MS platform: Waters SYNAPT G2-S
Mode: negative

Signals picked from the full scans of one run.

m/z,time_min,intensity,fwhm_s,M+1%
228.125,3.07,1.2e4,4,11
219.124,3.07,1.0e4,4,11
371.133,3.07,5.2e3,4,16
447.095,3.07,4.8e3,3,23
172.098,3.08,2.8e5,4,7
367.186,3.08,2.1e4,4,15
128.108,3.08,8.1e3,4,-
364.180,3.08,4.3e3,12,30
361.151,3.08,3.9e3,4,-
201.113,3.15,5.9e3,5,15
278.107,3.18,6.1e3,5,12
175.097,3.18,5.8e3,3,-
361.151,3.20,1.4e4,4,20
347.135,3.20,1.2e4,4,18
244.119,3.20,5.1e3,4,-
204.067,3.22,4.8e4,4,11
281.114,3.22,4.6e4,4,12
242.140,3.22,1.7e4,4,14
237.125,3.22,4.3e3,3,-
158.061,3.22,3.4e3,4,-
383.171,3.25,1.8e4,4,17
477.177,3.25,1.1e4,4,-
345.120,3.25,5.1e3,3,-
385.187,3.27,6.8e3,4,27
203.002,3.33,1.8e4,37,-
265.119,3.33,1.3e4,5,-
445.078,3.33,5.4e3,7,21
477.177,3.35,4.8e4,4,22
361.150,3.35,1.1e4,5,20
320.117,3.35,3.8e3,14,16
121.029,3.38,9.6e3,4,8
237.040,3.38,3.9e3,4,-
385.186,3.40,9.8e3,4,19
405.213,3.42,4.2e3,6,24
433.207,3.42,3.9e3,4,-
347.171,3.42,3.4e3,6,-
325.140,3.47,2.2e4,5,13
266.140,3.47,7.1e3,5,-
387.202,3.48,3.0e5,7,16
775.412,3.48,2.6e4,5,38
449.109,3.48,7.1e3,5,23
797.394,3.48,6.7e3,5,37
455.190,3.48,5.6e3,9,-
242.996,3.51,7.6e3,20,11
141.092,3.51,3.4e3,4,-
242.140,3.56,3.7e3,4,-
593.188,3.60,4.0e3,4,25
385.186,3.60,3.4e3,5,-
144.045,3.62,1.2e4,4,11
306.138,3.62,5.6e3,4,-
325.092,3.62,5.5e3,4,-
377.145,3.62,4.2e3,5,21
387.202,3.65,2.4e4,5,-
184.097,3.65,5.0e3,5,12
210.077,3.65,4.0e3,6,-
216.124,3.67,3.6e4,4,10
116.035,3.67,9.6e3,5,-
240.124,3.67,3.6e3,6,-
417.119,3.70,2.6e4,5,21
445.077,3.73,3.2e3,7,24
289.165,3.75,3.9e3,4,-
204.066,3.76,9.2e3,4,9
389.217,3.78,7.9e3,8,20
295.130,3.80,1.6e4,4,15
447.093,3.80,9.3e3,5,22
417.119,3.83,9.5e4,5,18
242.139,3.83,4.5e3,5,16
439.100,3.83,4.5e3,5,23
269.045,3.85,4.1e3,5,15
321.155,3.88,4.1e3,5,-
383.171,3.90,7.0e3,5,21
256.155,3.90,3.6e3,6,13
254.140,3.91,3.8e4,4,13
503.120,3.96,4.7e3,5,32
505.099,3.98,8.5e3,5,26
625.142,4.00,3.6e3,18,34
167.071,4.02,4.1e3,5,-
187.097,4.06,7.5e4,6,9
209.079,4.06,1.1e4,7,11
125.097,4.06,9.1e3,7,10
237.124,4.08,1.5e4,5,11
195.114,4.08,3.5e3,5,-
341.124,4.10,1.2e5,4,14
683.256,4.10,5.1e3,4,36
203.129,4.10,5.0e3,4,10
705.238,4.10,3.3e3,4,-
485.167,4.11,5.5e3,5,-
387.166,4.20,4.8e3,5,22
361.187,4.24,3.6e3,6,28
269.046,4.28,1.0e5,5,12
311.056,4.28,4.4e3,5,23
1035.206,4.28,3.5e3,3,51
903.293,4.30,4.7e3,4,49
187.007,4.30,3.5e3,60,-
385.187,4.31,1.0e5,4,16
515.087,4.31,8.1e3,14,30
453.175,4.31,4.3e3,5,21
771.382,4.31,3.5e3,3,-
268.065,4.33,5.7e3,24,-
345.120,4.36,6.6e3,4,15
189.113,4.38,8.6e3,5,7
270.135,4.38,6.8e3,6,15
279.134,4.50,7.6e3,5,15
269.139,4.51,5.7e3,5,21
268.155,4.53,2.2e5,5,12
537.317,4.53,1.5e4,4,31
559.299,4.53,1.1e4,4,33
336.142,4.53,7.1e3,4,13
477.257,4.56,5.2e3,5,33
186.113,4.61,1.3e5,6,8
395.216,4.61,2.0e4,5,18
254.100,4.61,3.6e3,7,-
142.123,4.61,3.4e3,6,9
254.139,4.64,4.2e3,6,13
267.160,4.66,6.3e3,5,-
225.076,4.70,6.4e3,4,11
261.113,4.70,4.4e3,5,17
488.159,4.83,4.0e3,5,22
186.113,4.84,4.5e3,4,12
264.073,4.86,4.5e3,4,15
373.186,4.88,9.1e4,4,15
441.173,4.88,6.9e3,6,23
747.380,4.88,6.2e3,4,40
433.207,4.88,3.2e3,5,-
425.181,4.90,4.3e3,4,22
263.128,4.91,3.6e3,6,24
240.124,4.93,4.4e3,5,-
155.107,4.98,1.5e4,5,7
221.079,4.98,6.1e3,5,10
199.097,4.98,3.2e3,5,13
323.117,4.99,1.3e4,6,14
387.202,4.99,4.7e3,6,20
259.097,5.01,5.2e3,5,22
385.186,5.01,3.5e3,7,21
387.166,5.04,4.8e3,5,23
383.170,5.19,1.3e4,7,17
203.128,5.19,4.3e3,6,13
483.177,5.23,3.2e3,6,32
349.002,5.34,1.6e4,29,-
186.113,5.38,8.6e3,5,10
203.128,5.38,7.3e3,5,9
269.045,5.38,4.7e3,30,20
253.050,5.43,3.9e4,5,13
155.107,5.46,1.7e4,4,10
199.097,5.46,9.4e3,4,13
221.079,5.46,8.4e3,5,12
371.080,5.48,1.2e4,6,20
255.066,5.50,3.9e3,6,17
301.129,5.58,3.7e3,4,11
242.139,5.58,3.6e3,5,14
385.186,5.59,8.1e3,4,19
375.165,5.63,1.6e4,5,16
443.097,5.66,9.6e3,5,22
155.107,5.68,1.0e4,5,9
199.097,5.68,5.5e3,5,13
221.079,5.68,3.6e3,5,-
449.108,5.71,2.0e4,6,21
335.022,5.71,3.2e3,13,21
198.113,5.72,1.3e4,8,12
387.165,5.74,1.2e4,3,20
467.213,5.74,9.5e3,4,-
421.207,5.74,5.9e3,4,-
153.019,5.79,1.7e4,27,8
333.007,5.83,3.8e5,11,12
253.050,5.83,1.3e5,11,13
419.228,5.83,5.6e3,3,-
201.112,5.84,2.1e5,5,8
139.112,5.84,1.6e4,5,8
198.113,5.84,1.3e4,5,-
223.094,5.84,1.3e4,5,12
636.192,5.84,3.2e3,5,31
256.155,5.86,1.3e4,4,-
703.366,5.86,1.3e4,6,32
387.201,5.86,5.7e3,5,23
503.082,5.89,3.7e3,4,-
445.207,5.91,3.2e3,6,-
363.017,5.92,9.2e3,11,22
433.113,5.96,1.2e6,4,18
867.235,5.96,7.1e5,4,41
257.081,5.96,9.0e4,4,12
175.024,5.96,2.6e4,4,5
889.216,5.96,2.4e4,4,40
455.095,5.96,1.3e4,5,19
113.024,5.96,8.9e3,4,-
767.128,5.96,6.8e3,4,43
533.039,5.96,3.3e3,4,-
290.999,5.98,7.5e3,9,11
387.202,5.99,1.5e4,7,20
199.134,5.99,4.7e3,5,-
335.022,5.99,3.4e3,8,19
360.148,6.01,1.4e4,7,20
197.154,6.01,6.1e3,5,14
415.197,6.01,5.1e3,4,34
198.113,6.01,3.7e3,4,10
413.218,6.01,3.6e3,6,-
463.124,6.03,6.9e3,5,32
389.217,6.04,3.2e4,4,17
387.201,6.18,1.4e4,6,23
459.092,6.18,5.8e3,3,-
242.139,6.21,7.8e3,5,-
401.217,6.23,1.4e4,4,-
286.166,6.26,2.9e4,7,-
210.113,6.26,5.0e3,4,-
333.007,6.27,2.7e4,8,16
415.196,6.27,9.8e3,6,-
253.050,6.27,4.1e3,10,17
303.144,6.29,2.3e5,3,12
360.148,6.29,1.6e4,4,17
355.139,6.31,1.3e5,4,-
349.002,6.31,1.2e4,9,22
203.128,6.31,6.4e3,3,-
198.113,6.32,1.6e4,4,-
212.129,6.32,5.3e3,4,-
331.139,6.36,9.6e3,4,15
175.024,6.36,4.2e3,7,-
215.129,6.36,3.9e3,4,-
551.119,6.36,3.5e3,4,32
375.087,6.36,3.4e3,4,-
415.197,6.39,2.5e5,5,16
483.184,6.39,5.0e3,4,-
387.165,6.39,4.7e3,5,-
269.045,6.41,1.4e4,5,15
198.113,6.44,2.0e4,6,-
290.143,6.44,1.1e4,4,-
459.093,6.46,1.4e4,7,27
401.218,6.46,9.9e3,6,23
212.129,6.46,6.4e3,5,-
302.106,6.47,1.4e4,6,17
337.039,6.47,6.7e3,9,23
413.218,6.47,4.7e3,4,17
719.314,6.49,4.1e3,3,42
696.311,6.49,3.5e3,3,-
215.128,6.49,3.2e3,4,-
487.088,6.51,6.3e3,3,-
569.333,6.52,4.9e4,4,-
329.160,6.52,3.9e4,3,14
256.155,6.52,7.3e3,4,12
1087.498,6.52,6.0e3,4,-
253.144,6.52,4.9e3,3,-
955.456,6.54,1.0e4,4,-
401.182,6.54,5.1e3,3,-
305.161,6.56,7.1e3,3,17
321.044,6.58,3.5e4,10,15
212.129,6.58,8.2e3,4,11
387.202,6.59,3.8e4,5,20
383.171,6.59,2.1e4,5,16
371.134,6.59,9.8e3,4,-
355.139,6.59,6.6e3,6,-
377.070,6.59,3.6e3,9,24
413.218,6.59,3.5e3,6,-
245.048,6.62,5.0e3,9,13
227.129,6.62,4.4e3,6,13
327.217,6.64,1.1e4,5,18
401.218,6.66,8.6e3,4,25
183.102,6.66,5.4e3,3,-
244.155,6.67,3.4e4,3,12
415.233,6.67,1.7e4,4,-
116.035,6.67,6.8e3,3,-
201.113,6.67,5.0e3,4,-
263.005,6.67,3.6e3,12,11
481.207,6.71,1.1e4,3,-
222.113,6.71,7.4e3,3,-
385.186,6.71,3.7e3,5,-
212.128,6.71,3.4e3,3,-
417.212,6.71,3.3e3,4,22
349.002,6.72,5.7e4,9,13
269.045,6.72,2.4e4,9,17
197.154,6.72,5.2e3,4,-
224.129,6.72,5.0e3,7,12
229.017,6.74,7.4e3,12,9
415.196,6.74,5.0e3,6,24
401.217,6.76,7.8e3,5,-
553.338,6.78,7.7e3,6,33
403.232,6.78,4.3e3,5,25
461.144,6.80,4.4e3,4,-
329.233,6.82,3.3e4,5,17
257.081,6.82,1.3e4,6,-
255.159,6.82,3.7e3,6,-
399.202,6.86,7.8e3,3,-
226.144,6.87,8.7e3,4,13
379.175,6.87,5.6e3,4,27
224.128,6.89,1.6e4,4,11
793.437,6.91,1.9e4,3,43
214.144,6.91,6.8e3,3,-
353.033,6.94,9.6e4,8,13
273.076,6.94,1.8e4,8,15
316.122,7.00,1.1e4,8,15
343.175,7.02,9.0e4,3,14
238.144,7.06,4.3e3,5,-
277.143,7.07,7.1e3,3,-
319.175,7.07,5.6e3,3,-
957.505,7.09,4.4e3,3,51
266.139,7.14,4.4e4,4,-
329.232,7.14,4.2e3,6,17
270.170,7.14,3.5e3,7,-
941.511,7.17,5.0e4,5,46
987.517,7.17,4.2e4,5,43
1009.499,7.17,3.6e3,5,-
233.095,7.24,6.5e3,11,13
912.504,7.26,1.5e4,3,-
957.507,7.26,1.3e4,3,-
363.018,7.29,1.6e4,8,17
283.061,7.29,3.6e3,8,18
514.284,7.31,2.4e4,9,27
413.181,7.31,3.5e3,4,-
407.280,7.32,1.7e4,5,-
345.191,7.35,6.8e3,5,-
347.023,7.37,8.3e3,7,17
371.207,7.39,4.5e5,3,17
227.129,7.39,1.2e4,3,-
439.195,7.40,1.0e4,3,24
496.274,7.40,3.6e3,8,30
251.128,7.54,1.2e4,8,16
311.222,7.55,5.1e3,6,-
379.012,7.57,9.2e3,9,16
313.239,7.79,7.2e3,4,21
385.223,7.80,1.2e5,3,16
453.211,7.80,5.6e3,3,-
346.169,7.87,8.9e3,9,22
313.238,7.87,3.7e3,5,-
330.138,7.97,6.8e3,10,16
631.386,8.02,8.1e3,4,30
293.211,8.10,4.8e3,6,18
564.330,8.22,6.8e3,4,-
476.278,8.32,2.8e4,4,21
564.330,8.34,8.3e4,3,23
504.309,8.34,2.1e4,3,-
295.227,8.39,1.2e4,4,19
344.153,8.42,2.8e4,11,15
540.330,8.47,7.4e3,3,-
293.212,8.50,3.3e3,4,16
452.278,8.59,7.0e3,3,-
540.330,8.61,6.0e4,4,24
480.309,8.61,1.9e4,4,-
566.347,8.72,1.5e4,3,28
506.325,8.72,4.0e3,4,29
526.351,8.77,1.1e4,6,-
299.258,8.92,7.5e3,4,21
347.186,9.02,3.6e3,5,-
347.186,9.18,5.7e3,11,23
361.201,9.20,6.6e3,6,-
568.362,9.22,4.9e3,6,30
415.249,9.23,3.9e3,4,18
377.142,9.27,1.3e4,4,-
431.280,9.34,3.5e3,4,-
327.126,9.42,1.1e4,4,24
353.142,9.47,1.7e4,3,25
361.201,9.47,9.5e3,11,20
403.158,9.49,4.1e3,5,-
399.253,9.52,2.4e4,5,-
379.158,9.58,2.0e5,4,25
279.233,9.58,7.1e4,4,-
333.170,9.58,9.2e3,5,20
377.163,9.58,6.1e3,6,-
351.217,9.60,7.8e3,5,24
341.142,9.67,4.8e3,3,22
413.270,9.69,1.1e4,5,24
355.158,9.95,4.9e4,3,24
255.233,9.95,3.8e3,3,-
301.158,9.98,3.2e3,42,-
381.174,10.00,7.7e4,4,26
281.249,10.00,1.9e4,4,19
182.950,10.40,3.4e3,61,-
318.179,10.57,3.5e3,10,17
317.176,10.62,2.0e4,11,-
383.189,10.65,2.2e4,5,31
265.148,10.91,5.3e4,8,12
331.191,10.93,7.7e3,11,21
309.173,11.21,1.4e4,8,14
353.200,11.45,6.4e3,8,18
297.152,11.46,1.0e4,17,-
397.226,11.59,3.4e3,9,18
421.226,11.66,1.4e4,9,22
293.178,11.68,2.7e4,10,14
311.168,11.98,2.3e4,19,17
337.206,12.11,5.1e3,10,21
325.184,12.61,1.3e4,25,19
339.199,13.29,4.9e3,8,24
199.996,13.31,4.8e4,4,17
321.043,13.31,3.1e4,4,14
422.982,13.31,2.3e4,4,-
438.956,13.31,1.5e4,4,-
258.991,13.31,8.9e3,5,11
401.001,13.31,7.7e3,4,14
207.993,13.31,6.8e3,4,21
200.995,13.31,6.1e3,3,-
529.065,13.31,4.9e3,4,22
320.036,13.31,3.4e3,3,-
280.973,13.31,3.4e3,4,-
173.997,13.31,3.3e3,4,17
112.985,13.34,5.3e3,3,-
174.955,13.39,1.2e4,10,-
304.914,13.39,7.2e3,5,-
130.966,13.41,4.2e3,13,-
529.066,13.51,3.3e3,10,25
